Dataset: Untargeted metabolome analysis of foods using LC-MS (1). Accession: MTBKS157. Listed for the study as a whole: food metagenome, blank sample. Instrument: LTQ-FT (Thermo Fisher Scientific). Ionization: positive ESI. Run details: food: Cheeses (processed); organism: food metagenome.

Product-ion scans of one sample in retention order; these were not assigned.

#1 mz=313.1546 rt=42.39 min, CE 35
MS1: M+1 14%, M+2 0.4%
102.9547, 33 / 119.9246, 999 / 165.9697, 409 / 267.1232, 176 / 295.0873, 94 / 296.1905, 40

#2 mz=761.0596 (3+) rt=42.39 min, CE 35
485.6389, 47 / 640.4734, 83 / 641.4916, 32 / 655.6804, 34 / 662.6698, 57 / 668.4285, 71 / 678.6577, 254 / 684.7291, 130 / 702.3097, 108 / 705.3396, 33 / 706.0100, 81 / 708.3027, 88 / 711.6522, 999 / 717.6805, 410 / 747.9166, 45 / 749.8906, 34 / 821.7335, 388 / 822.6297, 37 / 905.7591, 58 / 982.7465, 97 / 993.1843, 47 / 1017.2683, 154 / 1026.2592, 157 / 1075.8534, 62 / 1892.9475, 38 / 1894.7834, 25 / 1930.4906, 40 / 1942.0804, 120 / 1955.3285, 95 / 1961.3827, 29 / 1971.7443, 32 / 1975.6692, 145 / 1983.6630, 35 / 1987.2228, 27 / 1988.1488, 103 / 1998.4459, 287

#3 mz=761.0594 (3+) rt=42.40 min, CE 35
485.3219, 40 / 640.4392, 102 / 655.9756, 24 / 662.5075, 82 / 668.1331, 57 / 669.0013, 23 / 678.6232, 214 / 679.2545, 93 / 682.4794, 35 / 684.7812, 126 / 702.2662, 67 / 705.7292, 65 / 708.2245, 57 / 708.8726, 31 / 711.7663, 999 / 717.8214, 288 / 748.2554, 68 / 821.5858, 209 / 822.2017, 192 / 905.7739, 53 / 952.5383, 26 / 982.8609, 115 / 983.6745, 25 / 993.2580, 39 / 1016.9373, 42 / 1017.6887, 111 / 1026.1217, 75 / 1026.7800, 68 / 1075.7686, 50 / 1836.7013, 28 / 1849.7424, 73 / 1893.7198, 60 / 1921.2032, 29 / 1989.9391, 33 / 1995.0236, 39 / 1997.0419, 86

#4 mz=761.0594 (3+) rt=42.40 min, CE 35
485.3986, 57 / 640.4928, 120 / 655.5400, 51 / 662.4106, 104 / 667.8008, 50 / 668.5921, 57 / 678.5300, 271 / 682.5557, 29 / 684.4772, 108 / 702.1425, 60 / 705.5994, 65 / 708.2366, 66 / 711.5243, 999 / 712.2856, 29 / 717.5870, 405 / 747.8918, 62 / 748.5707, 30 / 821.1207, 28 / 821.7414, 383 / 905.4893, 35 / 982.8274, 127 / 993.1611, 43 / 1001.2382, 39 / 1017.1732, 188 / 1026.1974, 120 / 1075.7593, 75 / 1312.8386, 25 / 1898.2987, 40 / 1906.2174, 25 / 1962.9218, 116 / 1971.0798, 55 / 1972.3049, 55 / 1981.6497, 105 / 1982.5155, 39 / 1983.6427, 28 / 1990.5541, 57

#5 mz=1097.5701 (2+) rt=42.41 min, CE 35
710.5745, 102 / 728.3218, 74 / 873.5491, 135 / 874.3657, 66 / 891.5571, 136 / 958.0656, 81 / 967.0511, 226 / 975.9849, 290 / 998.2175, 71 / 1024.5052, 47 / 1059.5759, 325 / 1075.1450, 53 / 1079.9673, 83 / 1135.6443, 109 / 1303.7334, 727 / 1449.8204, 64 / 1466.7875, 866 / 1565.7609, 141 / 1872.7772, 207 / 1874.1589, 93 / 1882.5006, 84 / 1902.9578, 87 / 1908.5775, 93 / 1912.3733, 106 / 1916.7750, 160 / 1920.5311, 120 / 1932.8917, 302 / 1943.7340, 77 / 1951.0951, 999 / 1956.8054, 79 / 1969.9471, 76 / 1978.7455, 47 / 1980.0374, 117 / 1988.9564, 106 / 1997.4203, 103 / 1999.2635, 145

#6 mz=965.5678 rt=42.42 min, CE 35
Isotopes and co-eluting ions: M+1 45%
308.1529, 26 / 391.2826, 30 / 409.3373, 32 / 426.2909, 20 / 522.3178, 37 / 537.4289, 96 / 541.3712, 34 / 620.4341, 35 / 622.5075, 26 / 632.5286, 44 / 638.4458, 61 / 650.5072, 281 / 689.3813, 48 / 705.4705, 21 / 707.5484, 100 / 715.4501, 107 / 716.5212, 32 / 723.5363, 89 / 733.4703, 640 / 734.4134, 47 / 737.4911, 28 / 751.4713, 999 / 755.5383, 73 / 789.5601, 34 / 790.5261, 93 / 791.5367, 37 / 834.5944, 24 / 848.4747, 25 / 852.5882, 187 / 921.5746, 33 / 929.3970, 27 / 930.6253, 22 / 947.5522, 399 / 948.6351, 26

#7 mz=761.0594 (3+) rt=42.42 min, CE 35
485.2834, 43 / 640.4619, 107 / 655.4835, 26 / 662.1626, 79 / 668.0831, 57 / 672.8337, 30 / 673.5695, 32 / 678.5496, 320 / 684.4573, 88 / 702.2215, 85 / 705.5256, 86 / 708.2285, 87 / 711.5294, 999 / 712.3250, 31 / 713.0660, 28 / 717.5458, 405 / 748.1020, 90 / 749.3620, 32 / 787.5408, 25 / 821.6555, 421 / 905.6380, 66 / 982.4747, 77 / 983.2043, 38 / 993.2790, 29 / 1002.1956, 26 / 1017.1871, 225 / 1026.2710, 158 / 1075.7666, 59 / 1312.7379, 25 / 1857.5814, 70 / 1910.6667, 71 / 1930.5208, 32 / 1951.0135, 40 / 1962.6326, 82 / 1969.2673, 170 / 1999.0699, 86

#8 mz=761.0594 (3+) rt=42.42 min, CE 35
485.4916, 68 / 640.4362, 94 / 655.7361, 62 / 662.2399, 93 / 662.9711, 60 / 668.4317, 99 / 678.7422, 370 / 682.4837, 36 / 684.6872, 123 / 702.0869, 42 / 702.7525, 67 / 705.6332, 69 / 708.1574, 96 / 708.9337, 48 / 711.5810, 999 / 712.2379, 327 / 717.7252, 448 / 748.1699, 74 / 821.7817, 404 / 822.7166, 86 / 905.6614, 63 / 982.8240, 100 / 983.5000, 41 / 993.1304, 38 / 994.0587, 39 / 1001.6354, 51 / 1017.2809, 205 / 1018.3215, 62 / 1026.2651, 118 / 1075.9799, 73 / 1858.8214, 41 / 1910.0394, 125 / 1922.3616, 46 / 1970.5533, 51 / 1972.1663, 83 / 1999.8700, 313

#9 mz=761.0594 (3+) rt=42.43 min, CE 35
485.4175, 45 / 640.4716, 85 / 641.6209, 22 / 655.6950, 43 / 656.3930, 25 / 662.3564, 51 / 663.1097, 36 / 668.3776, 48 / 678.9183, 283 / 684.7757, 122 / 685.5903, 26 / 702.5192, 67 / 705.9020, 68 / 708.7225, 56 / 711.8840, 999 / 717.6812, 238 / 718.3138, 156 / 748.2123, 91 / 749.5270, 23 / 821.7718, 266 / 822.5811, 112 / 906.3286, 29 / 982.8814, 84 / 983.8041, 32 / 994.3410, 37 / 1001.4213, 23 / 1017.3430, 117 / 1018.3430, 90 / 1026.4236, 73 / 1027.2615, 58 / 1075.9156, 56 / 1077.0044, 24 / 1954.6575, 29 / 1968.7395, 41 / 1981.6213, 124 / 1988.0348, 54

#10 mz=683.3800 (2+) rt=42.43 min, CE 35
268.0606, 53 / 339.2265, 69 / 367.1345, 88 / 374.3796, 36 / 381.3949, 26 / 435.3854, 32 / 452.2729, 123 / 464.2179, 71 / 478.2085, 28 / 480.3357, 333 / 489.4227, 85 / 532.3454, 28 / 549.2767, 82 / 550.1629, 26 / 576.7490, 106 / 577.3895, 244 / 578.5460, 43 / 594.3743, 187 / 666.4447, 41 / 674.3896, 44 / 675.3200, 37 / 772.4575, 849 / 773.5923, 209 / 877.4372, 58 / 886.5002, 999 / 887.4879, 154 / 992.4883, 92 / 999.5649, 490 / 1000.6575, 127 / 1098.6555, 193 / 1099.7029, 86 / 1120.5770, 23 / 1202.5718, 57 / 1219.0322, 28 / 1219.6893, 137 / 1220.6190, 67

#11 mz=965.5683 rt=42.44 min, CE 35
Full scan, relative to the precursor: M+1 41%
391.2681, 38 / 409.3219, 36 / 426.3051, 30 / 504.4016, 24 / 519.4389, 29 / 522.3495, 28 / 523.2743, 26 / 527.4013, 24 / 537.4049, 97 / 541.3950, 30 / 620.5978, 37 / 622.4039, 29 / 632.4627, 27 / 638.4781, 57 / 650.4167, 219 / 689.5076, 39 / 705.4995, 37 / 707.4717, 107 / 715.4666, 96 / 716.5110, 35 / 723.6097, 70 / 733.4852, 632 / 734.4792, 33 / 737.5722, 28 / 751.4726, 999 / 755.5577, 92 / 789.6426, 23 / 790.5247, 58 / 791.5760, 32 / 830.4368, 21 / 834.5630, 31 / 848.5623, 26 / 852.4857, 182 / 921.9468, 29 / 947.5881, 394 / 948.5182, 25

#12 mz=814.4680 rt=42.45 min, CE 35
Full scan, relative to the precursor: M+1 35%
456.1337, 42 / 471.2331, 49 / 536.2416, 50 / 551.4138, 23 / 552.4483, 41 / 553.2392, 145 / 570.3961, 119 / 585.4013, 34 / 602.3850, 61 / 621.2856, 93 / 631.3419, 22 / 638.2875, 86 / 648.5043, 71 / 649.3932, 300 / 655.4691, 39 / 666.2833, 999 / 682.6888, 120 / 683.4012, 856 / 762.4941, 40 / 779.3076, 116 / 780.4853, 30 / 796.4213, 90 / 797.4465, 179

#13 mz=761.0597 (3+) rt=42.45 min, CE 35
640.4811, 107 / 655.6741, 68 / 662.3320, 79 / 663.2108, 35 / 668.3078, 64 / 674.1931, 36 / 678.5738, 216 / 679.2067, 80 / 684.5846, 116 / 702.4009, 65 / 705.6939, 47 / 708.4541, 95 / 711.8082, 999 / 717.5853, 277 / 718.2903, 94 / 748.2184, 92 / 749.1992, 48 / 821.7526, 302 / 822.5159, 109 / 905.6038, 63 / 982.4915, 36 / 983.2381, 74 / 1001.2779, 38 / 1017.3945, 115 / 1018.3331, 52 / 1026.0930, 50 / 1026.7213, 94 / 1076.0298, 73 / 1076.7781, 36 / 1884.4329, 57 / 1938.9296, 82 / 1966.2245, 96 / 1981.6327, 71 / 1992.5828, 79 / 1994.6373, 45 / 1999.9216, 36

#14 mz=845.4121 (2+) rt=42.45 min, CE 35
415.2953, 163 / 546.3101, 38 / 629.1983, 27 / 649.0869, 33 / 668.8734, 37 / 672.6138, 26 / 677.8400, 31 / 696.4733, 34 / 705.5108, 66 / 725.5112, 69 / 729.6459, 55 / 730.3718, 27 / 734.5928, 173 / 743.5630, 113 / 814.6179, 48 / 827.5351, 58 / 942.5069, 42 / 1043.5548, 22 / 1065.4102, 26 / 1092.4318, 23 / 1144.6044, 91 / 1206.6282, 49 / 1257.6733, 90 / 1258.8788, 55 / 1275.6361, 999 / 1276.7662, 176 / 1479.6825, 63

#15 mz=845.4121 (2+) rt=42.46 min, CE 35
415.2614, 197 / 416.2228, 37 / 546.3413, 25 / 663.8565, 25 / 668.9294, 22 / 678.0535, 50 / 696.4885, 25 / 705.3349, 41 / 705.9617, 31 / 712.3173, 27 / 717.3820, 22 / 725.7558, 117 / 729.3807, 36 / 730.3083, 49 / 734.6686, 232 / 743.5776, 147 / 748.2539, 25 / 814.4055, 50 / 827.4051, 46 / 828.0975, 52 / 876.4025, 28 / 877.6548, 23 / 942.5117, 49 / 943.6240, 32 / 1007.5132, 32 / 1043.5321, 34 / 1144.7555, 75 / 1145.6844, 33 / 1206.7366, 31 / 1257.6364, 71 / 1258.6895, 68 / 1275.6066, 999 / 1276.6255, 456 / 1277.6964, 52 / 1479.7119, 50 / 1480.6787, 32

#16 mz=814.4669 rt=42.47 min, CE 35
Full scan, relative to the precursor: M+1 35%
327.0753, 21 / 438.2613, 28 / 456.2488, 42 / 471.2779, 68 / 525.4562, 22 / 536.2289, 57 / 551.4326, 23 / 553.1493, 177 / 567.3859, 22 / 570.4251, 121 / 585.2888, 37 / 602.4750, 72 / 621.4250, 95 / 631.3018, 37 / 638.3106, 106 / 648.2596, 50 / 649.2662, 317 / 655.3231, 39 / 666.2865, 999 / 683.3099, 971 / 762.2593, 53 / 779.4489, 102 / 780.4693, 31 / 796.4898, 97 / 797.4767, 159

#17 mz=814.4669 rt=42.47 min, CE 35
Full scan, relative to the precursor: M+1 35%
438.1107, 26 / 439.1876, 31 / 456.2625, 46 / 471.3204, 57 / 536.2703, 56 / 551.5545, 27 / 552.5437, 35 / 553.2817, 132 / 554.2604, 30 / 570.2248, 156 / 571.4155, 39 / 585.3308, 21 / 602.2542, 95 / 621.3224, 72 / 622.3560, 34 / 631.4115, 26 / 638.3707, 104 / 639.3210, 27 / 649.1927, 329 / 650.3690, 87 / 655.3714, 47 / 666.2700, 999 / 667.4360, 265 / 683.3690, 969 / 684.3897, 286 / 762.3801, 46 / 779.3829, 95 / 780.3792, 74 / 796.4184, 87 / 797.4246, 221 / 798.5694, 79

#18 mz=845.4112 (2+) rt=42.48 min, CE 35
415.2941, 190 / 660.3428, 21 / 668.7692, 35 / 669.6132, 25 / 672.5215, 21 / 678.2227, 29 / 696.6673, 34 / 705.5936, 67 / 713.4763, 30 / 725.6108, 66 / 729.5735, 39 / 734.6348, 191 / 740.6058, 21 / 743.7178, 113 / 796.4727, 20 / 814.5063, 55 / 822.3746, 28 / 827.5919, 39 / 876.5035, 42 / 942.4616, 42 / 986.8699, 22 / 1092.4460, 26 / 1144.5222, 59 / 1206.6504, 29 / 1257.5225, 85 / 1258.6383, 33 / 1275.6074, 999 / 1276.7078, 200 / 1479.6462, 47

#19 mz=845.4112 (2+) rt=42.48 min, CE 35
342.3088, 21 / 415.3125, 215 / 416.3517, 37 / 546.2850, 29 / 598.3213, 23 / 618.6224, 23 / 668.9655, 47 / 677.8167, 26 / 678.6392, 23 / 705.4533, 37 / 706.1490, 23 / 713.3243, 20 / 720.5728, 20 / 725.6796, 65 / 729.6678, 69 / 734.7621, 184 / 743.5193, 177 / 748.3519, 25 / 802.2466, 28 / 814.3459, 48 / 818.6381, 21 / 827.7543, 76 / 942.4870, 47 / 1005.4009, 21 / 1043.6310, 21 / 1065.5125, 27 / 1144.5555, 56 / 1145.6758, 21 / 1206.5348, 41 / 1257.6464, 93 / 1258.5079, 64 / 1275.6439, 999 / 1276.6259, 434 / 1277.7036, 46 / 1479.6263, 34 / 1480.8336, 44

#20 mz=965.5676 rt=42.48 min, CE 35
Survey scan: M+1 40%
308.3201, 21 / 391.3186, 43 / 409.2663, 39 / 426.4558, 24 / 504.2931, 34 / 519.3799, 38 / 522.3604, 38 / 537.4238, 107 / 541.4095, 34 / 620.5336, 36 / 622.3452, 42 / 632.3752, 49 / 638.3935, 58 / 650.5167, 228 / 689.5562, 32 / 705.5767, 23 / 707.4739, 110 / 715.4169, 118 / 716.5654, 36 / 723.4836, 73 / 733.4727, 671 / 734.4976, 48 / 737.5389, 26 / 751.4758, 999 / 755.5967, 111 / 790.5236, 57 / 834.5308, 21 / 848.4329, 36 / 852.6464, 153 / 921.5568, 28 / 929.7986, 22 / 947.5324, 458 / 948.6253, 42

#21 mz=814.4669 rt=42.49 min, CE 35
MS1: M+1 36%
438.1321, 21 / 456.1931, 54 / 471.3708, 57 / 508.2754, 21 / 535.6526, 23 / 536.2999, 44 / 553.1098, 191 / 570.3841, 145 / 584.2562, 22 / 585.3570, 27 / 602.3377, 80 / 621.3084, 98 / 631.4000, 48 / 638.3287, 116 / 648.5246, 71 / 649.3140, 333 / 655.4703, 51 / 665.7131, 160 / 666.3858, 913 / 682.7280, 89 / 683.4149, 999 / 761.9203, 22 / 762.5530, 32 / 779.3980, 115 / 780.3482, 32 / 796.4910, 108 / 797.4559, 170

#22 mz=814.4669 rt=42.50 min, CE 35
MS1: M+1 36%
439.2728, 21 / 456.1814, 35 / 471.2355, 64 / 536.2789, 48 / 552.4856, 40 / 553.3280, 131 / 554.4123, 43 / 570.2199, 115 / 571.3478, 27 / 602.3051, 80 / 603.3447, 21 / 621.4227, 80 / 622.4844, 23 / 631.3083, 37 / 638.3911, 74 / 639.4520, 38 / 648.5186, 49 / 649.3122, 280 / 650.3198, 100 / 655.3730, 42 / 665.7446, 140 / 666.3771, 784 / 667.3071, 283 / 683.3543, 999 / 684.3517, 280 / 762.3467, 36 / 763.3876, 26 / 779.3535, 92 / 780.4501, 66 / 796.4893, 89 / 797.4505, 195 / 798.4764, 52

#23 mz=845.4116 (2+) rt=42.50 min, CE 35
415.2670, 178 / 546.2869, 25 / 598.4056, 24 / 669.1549, 50 / 672.4816, 25 / 677.9764, 23 / 705.4915, 65 / 712.6223, 21 / 721.4969, 21 / 725.3788, 45 / 726.1125, 57 / 729.3617, 69 / 730.3117, 43 / 734.4856, 138 / 735.2407, 34 / 743.5336, 152 / 814.4248, 52 / 827.6386, 62 / 876.4385, 34 / 942.4876, 55 / 1005.4907, 31 / 1007.5966, 22 / 1043.5083, 21 / 1065.4879, 31 / 1144.5677, 71 / 1206.6365, 33 / 1257.6199, 87 / 1258.6141, 49 / 1275.6249, 999 / 1276.7662, 194 / 1479.6383, 45

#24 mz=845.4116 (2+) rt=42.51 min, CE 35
415.2623, 209 / 416.3491, 28 / 546.3257, 65 / 668.6565, 32 / 669.4506, 27 / 677.9564, 49 / 678.6509, 36 / 687.0695, 27 / 705.6547, 52 / 716.7598, 24 / 721.5610, 28 / 725.6840, 73 / 729.4875, 27 / 730.4033, 37 / 734.4759, 157 / 735.1156, 120 / 743.6472, 168 / 796.3560, 29 / 801.8821, 28 / 814.3859, 57 / 827.3729, 71 / 828.1339, 36 / 876.6232, 31 / 942.5471, 61 / 1043.6493, 36 / 1144.6801, 80 / 1145.6642, 24 / 1206.6167, 41 / 1257.6600, 85 / 1258.6896, 49 / 1259.6493, 26 / 1275.6274, 999 / 1276.6217, 469 / 1277.5543, 34 / 1479.6083, 46 / 1480.8730, 25

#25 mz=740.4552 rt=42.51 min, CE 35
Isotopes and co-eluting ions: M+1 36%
211.0890, 27 / 233.2748, 38 / 292.2826, 77 / 294.2645, 153 / 310.2292, 34 / 312.2039, 163 / 330.2977, 408 / 365.1398, 75 / 367.2820, 67 / 383.2850, 150 / 393.2382, 461 / 411.2051, 996 / 413.3760, 29 / 431.2952, 431 / 490.4205, 29 / 508.3745, 25 / 512.1667, 24 / 526.3461, 72 / 550.0583, 42 / 565.4091, 21 / 591.4278, 108 / 609.4415, 255 / 623.4075, 53 / 627.4199, 48 / 641.4091, 254 / 647.1458, 22 / 687.4810, 22 / 694.4765, 25 / 696.4872, 130 / 704.4703, 151 / 722.5472, 999

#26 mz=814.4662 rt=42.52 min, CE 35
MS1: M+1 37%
438.2950, 27 / 439.1539, 25 / 456.2250, 38 / 471.2674, 59 / 536.3306, 47 / 552.3747, 27 / 553.2383, 147 / 554.2571, 29 / 570.2667, 149 / 571.3995, 24 / 602.3745, 71 / 621.3707, 72 / 622.4504, 28 / 631.3235, 29 / 638.3632, 70 / 639.3311, 38 / 648.2240, 31 / 649.2726, 259 / 650.3107, 98 / 655.3966, 52 / 666.3094, 999 / 667.3576, 270 / 683.3922, 959 / 684.3920, 296 / 762.4480, 35 / 763.4144, 21 / 779.4178, 107 / 780.5190, 75 / 796.5239, 112 / 797.4973, 179 / 798.5076, 70

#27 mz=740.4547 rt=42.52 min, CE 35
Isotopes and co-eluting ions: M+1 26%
268.2299, 27 / 292.2419, 61 / 294.1956, 107 / 310.1097, 30 / 312.2332, 132 / 330.3026, 325 / 339.2121, 29 / 365.1994, 67 / 367.2744, 61 / 383.2429, 122 / 393.3030, 365 / 411.3794, 839 / 413.3331, 25 / 431.3268, 328 / 464.5074, 20 / 490.3318, 27 / 508.4140, 27 / 526.4456, 30 / 590.7057, 24 / 591.5214, 72 / 607.1080, 21 / 609.4064, 133 / 627.4918, 39 / 638.2731, 27 / 641.4509, 263 / 647.4833, 22 / 694.4990, 30 / 696.5435, 58 / 704.5043, 145 / 722.4678, 999

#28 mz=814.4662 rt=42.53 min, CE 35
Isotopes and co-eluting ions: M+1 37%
439.1290, 35 / 456.1446, 48 / 471.2051, 46 / 472.2803, 61 / 536.3309, 33 / 537.2850, 59 / 553.2206, 115 / 554.2392, 105 / 555.2693, 49 / 570.2120, 83 / 571.2704, 129 / 572.4022, 47 / 602.3752, 37 / 603.2890, 85 / 604.3545, 35 / 622.4173, 63 / 623.4534, 32 / 632.2787, 33 / 639.2870, 86 / 640.4486, 29 / 649.3898, 108 / 650.3495, 287 / 651.3561, 110 / 656.3677, 38 / 666.4279, 318 / 667.3615, 999 / 668.3404, 423 / 683.6263, 320 / 684.4678, 979 / 685.4117, 420 / 763.3052, 37 / 780.3655, 120 / 781.4349, 123 / 797.5805, 133 / 798.4917, 253 / 799.4742, 155

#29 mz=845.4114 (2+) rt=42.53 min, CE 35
415.2514, 239 / 416.3360, 73 / 546.3899, 43 / 663.9302, 31 / 668.6857, 38 / 669.7017, 38 / 673.4420, 27 / 677.9570, 40 / 705.6527, 86 / 725.5216, 83 / 726.2308, 52 / 729.6113, 53 / 730.3852, 35 / 734.6574, 217 / 735.5241, 63 / 743.6525, 213 / 744.5682, 33 / 796.6210, 29 / 814.4248, 67 / 815.4005, 38 / 827.6317, 59 / 828.5647, 40 / 836.5367, 39 / 942.5449, 45 / 1043.5592, 27 / 1092.7410, 28 / 1144.5962, 110 / 1145.6699, 46 / 1257.6029, 67 / 1258.6917, 55 / 1259.5897, 37 / 1275.6644, 999 / 1276.6141, 579 / 1277.6438, 228 / 1479.6671, 61 / 1480.7030, 39

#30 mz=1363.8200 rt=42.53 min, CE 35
916.2747, 281 / 949.0784, 280 / 986.1235, 509 / 1016.3363, 404 / 1047.1110, 519 / 1058.3358, 331 / 1059.2164, 306 / 1079.6949, 293 / 1120.5874, 362 / 1132.8357, 328 / 1138.6582, 296 / 1143.5872, 409 / 1188.1636, 361 / 1201.2928, 346 / 1221.5737, 290 / 1249.1340, 408 / 1256.2041, 378 / 1269.4309, 479 / 1273.9775, 482 / 1301.3326, 686 / 1306.3396, 974 / 1318.6010, 671 / 1320.4865, 537 / 1322.1428, 844 / 1324.2438, 310 / 1327.2725, 312 / 1330.9259, 698 / 1334.5870, 450 / 1335.6805, 999 / 1336.5745, 479 / 1343.1042, 298 / 1343.8738, 465 / 1345.3296, 563 / 1346.3232, 311 / 1347.4747, 959 / 1349.2202, 393

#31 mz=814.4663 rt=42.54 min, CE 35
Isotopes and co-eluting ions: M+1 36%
456.2929, 38 / 471.2433, 40 / 472.2560, 63 / 537.1940, 52 / 552.3086, 49 / 553.2362, 102 / 554.2834, 183 / 555.3106, 49 / 570.4460, 63 / 571.3453, 114 / 572.4584, 65 / 602.2769, 31 / 603.4301, 84 / 604.3038, 60 / 622.4160, 65 / 623.4654, 61 / 633.3858, 39 / 639.3550, 93 / 640.3102, 73 / 649.2582, 129 / 650.2923, 308 / 651.3039, 179 / 656.5180, 50 / 666.4700, 335 / 667.3221, 848 / 668.3810, 495 / 683.3705, 207 / 684.4409, 999 / 685.4006, 488 / 763.3237, 51 / 764.4138, 45 / 780.3215, 128 / 781.4732, 91 / 797.5553, 137 / 798.4626, 270 / 799.5593, 108

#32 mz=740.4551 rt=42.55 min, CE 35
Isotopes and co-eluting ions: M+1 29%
211.0781, 22 / 233.0771, 37 / 268.2208, 21 / 292.2853, 76 / 294.2351, 156 / 310.2391, 27 / 312.1734, 171 / 330.2923, 430 / 339.3736, 43 / 365.2238, 123 / 366.3317, 21 / 367.2950, 66 / 383.3499, 143 / 393.3303, 402 / 411.3060, 978 / 413.3986, 41 / 431.2660, 474 / 490.3155, 26 / 526.3499, 40 / 573.2371, 32 / 591.4195, 113 / 609.5095, 245 / 623.5714, 60 / 627.5297, 49 / 638.6588, 23 / 641.5452, 307 / 686.4159, 23 / 696.4892, 155 / 704.5386, 163 / 722.5550, 999

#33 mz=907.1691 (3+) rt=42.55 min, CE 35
405.2060, 30 / 462.2913, 29 / 528.3724, 69 / 753.6420, 33 / 771.5375, 31 / 809.4540, 232 / 815.4444, 243 / 835.4017, 36 / 861.6218, 69 / 867.5649, 31 / 869.7211, 47 / 884.5240, 41 / 950.0103, 29 / 958.9232, 29 / 975.3581, 326 / 1024.7939, 127 / 1096.6151, 312 / 1097.2627, 304 / 1105.7047, 68 / 1129.7639, 311 / 1130.3788, 314 / 1149.6606, 34 / 1158.5342, 999 / 1201.8938, 82 / 1213.7061, 149 / 1214.3197, 58 / 1222.4254, 245 / 1243.6499, 52 / 1252.1659, 178 / 1252.7800, 373 / 1788.1403, 31 / 1883.3839, 82 / 1907.2865, 29 / 1971.4496, 38 / 1985.4408, 34 / 1987.4147, 43

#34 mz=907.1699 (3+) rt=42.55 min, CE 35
405.2940, 35 / 528.4150, 135 / 753.5369, 54 / 771.4410, 67 / 804.0506, 36 / 809.5818, 368 / 815.5094, 535 / 835.6755, 39 / 861.8002, 86 / 975.0577, 172 / 975.6612, 172 / 976.3450, 36 / 1024.9167, 169 / 1096.9845, 769 / 1097.8291, 196 / 1105.8357, 80 / 1114.4465, 58 / 1129.7018, 301 / 1130.3801, 579 / 1158.4645, 999 / 1159.3306, 330 / 1202.0747, 101 / 1213.9021, 245 / 1214.6877, 83 / 1222.1738, 130 / 1222.8892, 193 / 1243.5555, 48 / 1252.5168, 450 / 1253.2941, 196 / 1906.1371, 39 / 1957.7762, 58 / 1959.3248, 176 / 1967.6111, 41 / 1987.2834, 81 / 1991.6541, 72 / 1995.8508, 135

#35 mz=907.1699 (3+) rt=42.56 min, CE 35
528.4121, 65 / 754.1194, 28 / 803.5331, 38 / 809.3647, 256 / 815.3651, 194 / 861.5211, 36 / 884.4677, 28 / 975.2548, 280 / 1024.6825, 66 / 1096.8110, 457 / 1105.6848, 37 / 1129.6984, 322 / 1130.3914, 88 / 1158.3411, 709 / 1201.7715, 51 / 1213.6345, 84 / 1214.2822, 57 / 1222.3931, 158 / 1252.3881, 368 / 1857.6829, 24 / 1872.9484, 33 / 1924.1019, 24 / 1940.9662, 25 / 1948.7770, 93 / 1949.5607, 81 / 1957.8402, 32 / 1963.0256, 24 / 1965.4987, 111 / 1966.6090, 22 / 1968.4425, 42 / 1975.3204, 168 / 1976.6803, 28 / 1989.3156, 210 / 1990.5316, 55 / 1992.5743, 999 / 1999.2863, 52

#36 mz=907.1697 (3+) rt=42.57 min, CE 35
528.3195, 87 / 753.7725, 39 / 771.4973, 42 / 809.4403, 336 / 815.3951, 344 / 861.6219, 65 / 869.7307, 52 / 884.5208, 46 / 975.4123, 296 / 1024.5798, 43 / 1025.2739, 34 / 1088.3951, 37 / 1096.6339, 302 / 1097.3191, 384 / 1105.8457, 49 / 1129.9573, 705 / 1158.4421, 999 / 1159.3516, 70 / 1202.0028, 65 / 1214.0054, 180 / 1222.1780, 113 / 1222.9149, 143 / 1243.5474, 70 / 1252.5081, 493 / 1253.3090, 42 / 1794.8411, 150 / 1920.8542, 143 / 1947.6272, 131 / 1958.5131, 153 / 1959.3562, 63 / 1977.4889, 151 / 1985.9509, 119 / 1986.6171, 50 / 1989.2079, 54 / 1993.5789, 37 / 1998.9763, 65

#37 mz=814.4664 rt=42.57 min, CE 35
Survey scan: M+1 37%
457.3145, 40 / 472.3226, 53 / 536.2300, 60 / 537.2756, 51 / 538.1902, 45 / 552.2352, 44 / 553.1723, 105 / 554.3264, 187 / 555.4175, 65 / 570.3382, 70 / 571.4242, 108 / 572.4191, 56 / 603.3427, 68 / 622.4080, 76 / 623.3370, 55 / 632.1682, 42 / 638.2849, 43 / 639.3896, 127 / 640.3107, 54 / 649.3016, 117 / 650.3243, 291 / 651.3121, 201 / 656.3377, 53 / 665.7125, 47 / 666.5178, 296 / 667.3781, 930 / 668.2941, 572 / 683.5896, 252 / 684.4274, 999 / 685.4792, 659 / 763.2177, 62 / 780.3670, 114 / 781.4041, 112 / 797.4995, 108 / 798.4948, 273 / 799.4022, 156

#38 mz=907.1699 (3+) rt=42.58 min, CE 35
528.3300, 133 / 753.9851, 45 / 809.5170, 411 / 815.2956, 320 / 815.9432, 155 / 835.4435, 49 / 861.7817, 50 / 950.0806, 40 / 958.9797, 43 / 975.3309, 365 / 976.2458, 59 / 1024.8688, 142 / 1096.8932, 529 / 1097.6992, 177 / 1105.9978, 49 / 1129.9991, 675 / 1130.8098, 117 / 1158.4319, 999 / 1159.1584, 257 / 1201.7485, 88 / 1214.0986, 206 / 1222.5022, 218 / 1223.3484, 58 / 1243.5461, 42 / 1244.4747, 43 / 1252.6128, 437 / 1253.3567, 86 / 1830.8190, 152 / 1851.2299, 200 / 1933.2626, 152 / 1940.1796, 127 / 1948.2092, 75 / 1955.2963, 69 / 1961.6345, 76 / 1974.8241, 263 / 1982.1512, 130

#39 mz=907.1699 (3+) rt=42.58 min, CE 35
462.3080, 28 / 528.4018, 88 / 662.6198, 26 / 771.2465, 40 / 809.3323, 324 / 815.3857, 306 / 835.1606, 35 / 861.5714, 73 / 869.7569, 32 / 975.2668, 324 / 1024.8427, 110 / 1050.3594, 33 / 1096.7117, 522 / 1097.3995, 201 / 1105.5743, 60 / 1129.8877, 573 / 1158.3757, 999 / 1201.9723, 82 / 1213.9249, 202 / 1222.2719, 185 / 1222.9673, 63 / 1243.4019, 56 / 1252.4172, 491 / 1421.9006, 28 / 1788.0531, 26 / 1948.4709, 90 / 1949.3274, 152 / 1958.8102, 63 / 1964.1013, 146 / 1967.3070, 131 / 1971.4608, 145 / 1976.3401, 134 / 1988.6432, 28 / 1996.2815, 222 / 1997.8622, 43 / 1999.3700, 76

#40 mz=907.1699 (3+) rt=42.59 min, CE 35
528.3527, 117 / 753.5326, 43 / 771.5212, 40 / 809.5546, 382 / 810.5167, 56 / 815.4109, 352 / 816.0733, 117 / 861.8521, 77 / 870.1110, 78 / 873.2653, 49 / 975.1341, 147 / 975.8570, 243 / 1024.6083, 48 / 1025.3101, 57 / 1096.6902, 295 / 1097.3806, 555 / 1098.2429, 73 / 1105.5237, 51 / 1106.4283, 57 / 1129.9877, 623 / 1130.8666, 241 / 1149.4579, 38 / 1158.2129, 413 / 1158.9775, 999 / 1201.7272, 46 / 1202.3546, 65 / 1213.7107, 95 / 1214.4442, 129 / 1222.5242, 244 / 1223.4413, 144 / 1243.6726, 103 / 1252.5518, 555 / 1253.4817, 219 / 1986.9083, 110 / 1988.4008, 82 / 1990.8212, 51
